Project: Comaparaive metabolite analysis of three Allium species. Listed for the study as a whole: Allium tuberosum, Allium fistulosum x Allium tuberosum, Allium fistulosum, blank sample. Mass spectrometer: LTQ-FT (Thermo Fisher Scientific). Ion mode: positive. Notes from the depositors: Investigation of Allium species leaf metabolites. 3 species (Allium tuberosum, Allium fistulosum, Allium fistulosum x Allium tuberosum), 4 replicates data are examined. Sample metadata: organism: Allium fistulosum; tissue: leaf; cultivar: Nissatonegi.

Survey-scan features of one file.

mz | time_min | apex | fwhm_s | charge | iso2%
1124.680 | 33.74 | 1.8e4 | 20 | - | -
381.017 | 33.74 | 1.5e4 | 14 | - | -
222.016 | 33.74 | 1.5e4 | 22 | - | -
610.258 | 33.74 | 1.5e4 | 35 | - | -
1047.330 | 33.77 | 7.3e4 | 24 | - | -
1394.711 | 33.77 | 3.7e4 | 26 | - | -
1059.556 | 33.80 | 8.2e4 | 20 | 2 | -
1046.076 | 33.80 | 8.0e4 | 22 | - | -
847.828 | 33.80 | 2.4e4 | 17 | - | -
241.071 | 33.80 | 2.3e4 | 36 | - | -
1060.529 | 33.80 | 2.2e4 | 15 | - | -
1103.704 | 33.80 | 2.2e4 | 31 | - | -
415.056 | 33.80 | 1.9e4 | 18 | - | -
1059.806 | 33.83 | 1.1e5 | 20 | 2 | -
1046.297 | 33.83 | 3.6e4 | 20 | 2 | -
382.029 | 33.83 | 2.6e4 | 49 | - | -
848.632 | 33.83 | 2.1e4 | 11 | - | -
1060.277 | 33.83 | 2.1e4 | 14 | - | -
1395.155 | 33.83 | 1.6e4 | 20 | 3 | -
847.997 | 33.83 | 1.6e4 | 17 | - | -
243.073 | 33.83 | 1.4e4 | 17 | - | -
848.649 | 33.86 | 1.1e5 | 22 | - | -
1047.079 | 33.86 | 1.0e5 | 18 | - | -
1394.431 | 33.86 | 7.9e4 | 22 | 3 | -
264.090 | 33.86 | 5.8e4 | 27 | - | -
1046.548 | 33.86 | 4.3e4 | 9 | - | -
1395.047 | 33.86 | 4.1e4 | 18 | - | -
1395.380 | 33.86 | 3.3e4 | 14 | - | -
1495.729 | 33.86 | 2.1e4 | 24 | - | -
848.197 | 33.86 | 1.9e4 | 24 | - | -
1073.535 | 33.86 | 1.9e4 | 8 | - | -
847.644 | 33.86 | 1.5e4 | 13 | - | -
810.399 | 33.89 | 7.9e4 | 8 | - | -
1060.559 | 33.89 | 6.4e4 | 22 | - | -
1394.819 | 33.89 | 2.3e4 | 16 | - | -
540.605 | 33.96 | 2.1e4 | 18 | - | -
283.104 | 33.96 | 1.9e4 | 74 | - | -
297.082 | 33.96 | 1.7e4 | 46 | - | -
848.067 | 33.96 | 1.5e4 | 20 | - | -
242.074 | 33.99 | 5.6e4 | 21 | - | -
